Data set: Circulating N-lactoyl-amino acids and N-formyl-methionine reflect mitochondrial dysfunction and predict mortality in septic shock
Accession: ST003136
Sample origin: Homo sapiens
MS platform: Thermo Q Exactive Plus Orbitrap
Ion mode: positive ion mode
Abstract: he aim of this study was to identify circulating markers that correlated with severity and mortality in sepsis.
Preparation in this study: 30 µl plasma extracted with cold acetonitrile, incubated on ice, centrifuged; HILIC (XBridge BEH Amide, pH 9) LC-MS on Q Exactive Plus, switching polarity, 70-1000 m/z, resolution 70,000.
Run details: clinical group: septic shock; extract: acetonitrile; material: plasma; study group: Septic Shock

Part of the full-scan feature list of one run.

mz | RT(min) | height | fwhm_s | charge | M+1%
200.164 | 14.28 | 6.6e4 | 8 | - | -
143.118 | 14.28 | 6.6e4 | 14 | - | -
220.133 | 14.28 | 5.8e4 | 7 | - | -
327.008 | 14.30 | 1.2e5 | 8 | - | -
329.005 | 14.30 | 1.1e5 | 8 | - | -
214.180 | 14.30 | 7.6e4 | 7 | - | -
399.250 | 14.30 | 5.8e4 | 8 | - | -
228.196 | 14.32 | 1.9e5 | 9 | 1 | 13
279.159 | 14.32 | 1.4e5 | 10 | 1 | 16
134.071 | 14.32 | 9.5e4 | 18 | - | -
415.211 | 14.32 | 9.5e4 | 10 | 1 | 26
174.077 | 14.32 | 7.6e4 | 14 | - | -
432.238 | 14.32 | 5.6e4 | 10 | 1 | 27
205.086 | 14.34 | 1.0e5 | 16 | - | -
149.023 | 14.36 | 4.0e5 | 14 | 1 | 9
91.054 | 14.36 | 1.8e5 | 54 | - | -
262.238 | 14.36 | 7.9e4 | 11 | - | -
118.086 | 14.39 | 8.2e5 | 12 | - | -
290.269 | 14.39 | 6.1e5 | 9 | 1 | 17
313.143 | 14.39 | 3.4e5 | 16 | 1 | 20
256.263 | 14.39 | 8.1e4 | 9 | - | -
288.253 | 14.39 | 7.5e4 | 12 | - | -
282.279 | 14.39 | 6.2e4 | 8 | - | -
281.048 | 14.43 | 1.4e5 | 85 | - | -
188.176 | 14.43 | 1.3e5 | 45 | 1 | 10
758.569 | 14.43 | 1.2e5 | 8 | 1 | 40
125.107 | 14.43 | 1.2e5 | 9 | - | -
331.045 | 14.43 | 1.1e5 | 46 | 1 | 11
782.569 | 14.43 | 7.9e4 | 8 | 1 | 50
142.123 | 14.45 | 9.9e4 | 21 | - | -
258.279 | 14.47 | 9.4e4 | 9 | 1 | 16
122.096 | 14.50 | 6.7e5 | 8 | 1 | 8
274.274 | 14.54 | 6.2e4 | 7 | - | -
111.092 | 14.54 | 5.9e4 | 39 | - | -
246.243 | 14.56 | 1.7e5 | 8 | 1 | 16
339.038 | 14.56 | 1.2e5 | 46 | - | -
315.068 | 14.63 | 1.0e5 | 37 | - | -
139.123 | 14.63 | 6.6e4 | 9 | - | -
396.916 | 14.65 | 7.2e4 | 55 | 1 | 27
317.056 | 14.69 | 3.0e5 | 58 | - | -
304.300 | 14.69 | 1.9e5 | 9 | 1 | 21
346.310 | 14.69 | 8.7e4 | 8 | 1 | 29
337.049 | 14.69 | 5.7e4 | 34 | - | -
118.086 | 14.71 | 6.9e5 | 18 | - | -
348.326 | 14.71 | 1.2e5 | 8 | 1 | 23
230.248 | 14.74 | 3.2e5 | 7 | 1 | 14
224.095 | 14.76 | 8.3e4 | 52 | - | -
88.076 | 14.80 | 9.9e5 | 37 | - | -
202.217 | 14.80 | 1.1e5 | 8 | 1 | 15
386.124 | 14.82 | 8.8e4 | 56 | - | -
391.960 | 14.82 | 7.0e4 | 42 | - | -
288.087 | 14.82 | 6.6e4 | 66 | - | -
75.055 | 14.84 | 4.9e5 | 447 | 1 | 3
359.124 | 14.84 | 2.1e5 | 71 | 1 | 18
289.071 | 14.84 | 8.9e4 | 76 | - | -
400.887 | 14.84 | 5.9e4 | 59 | - | -
88.076 | 14.91 | 1.1e6 | 7 | 1 | 5
310.132 | 14.91 | 5.6e4 | 54 | - | -
191.154 | 14.93 | 1.5e5 | 16 | 1 | 12
243.134 | 14.93 | 8.0e4 | 85 | 1 | 12
266.106 | 14.93 | 6.3e4 | 84 | - | -
172.097 | 14.93 | 6.2e4 | 85 | - | -
165.139 | 14.95 | 7.1e4 | 9 | - | -
88.076 | 15.00 | 1.2e6 | 14 | - | -
136.062 | 15.00 | 9.2e4 | 520 | - | -
122.081 | 15.02 | 1.0e6 | 18 | - | -
118.086 | 15.02 | 6.1e5 | 25 | - | -
137.107 | 15.02 | 2.4e5 | 13 | 1 | 9
177.139 | 15.02 | 2.0e5 | 9 | 1 | 15
74.096 | 15.04 | 3.5e5 | 433 | - | -
120.081 | 15.04 | 2.2e5 | 13 | 1 | 10
114.091 | 15.11 | 5.1e5 | 41 | - | -
88.076 | 15.13 | 1.0e6 | 7 | - | -
322.910 | 15.17 | 7.3e4 | 66 | 1 | 21
100.112 | 15.24 | 4.4e5 | 39 | - | -
144.982 | 15.26 | 1.7e5 | 80 | - | -
700.627 | 15.26 | 7.3e4 | 20 | 1 | 45
88.076 | 15.28 | 1.0e6 | 16 | - | -
118.123 | 15.30 | 4.5e5 | 523 | - | -
171.149 | 15.30 | 2.5e5 | 549 | - | -
146.980 | 15.30 | 7.5e4 | 51 | - | -
759.573 | 15.37 | 1.8e5 | 15 | - | -
104.107 | 15.37 | 1.1e5 | 17 | - | -
107.967 | 15.37 | 6.7e4 | 28 | - | -
230.140 | 15.39 | 5.9e4 | 21 | - | -
80.948 | 15.39 | 5.6e4 | 63 | - | -
124.041 | 15.46 | 1.0e6 | 4 | - | -
85.038 | 15.46 | 4.0e5 | 4 | - | -
114.073 | 15.48 | 1.2e6 | 5 | - | -
87.055 | 15.48 | 6.5e5 | 4 | - | -
151.098 | 15.48 | 3.9e5 | 5 | - | -
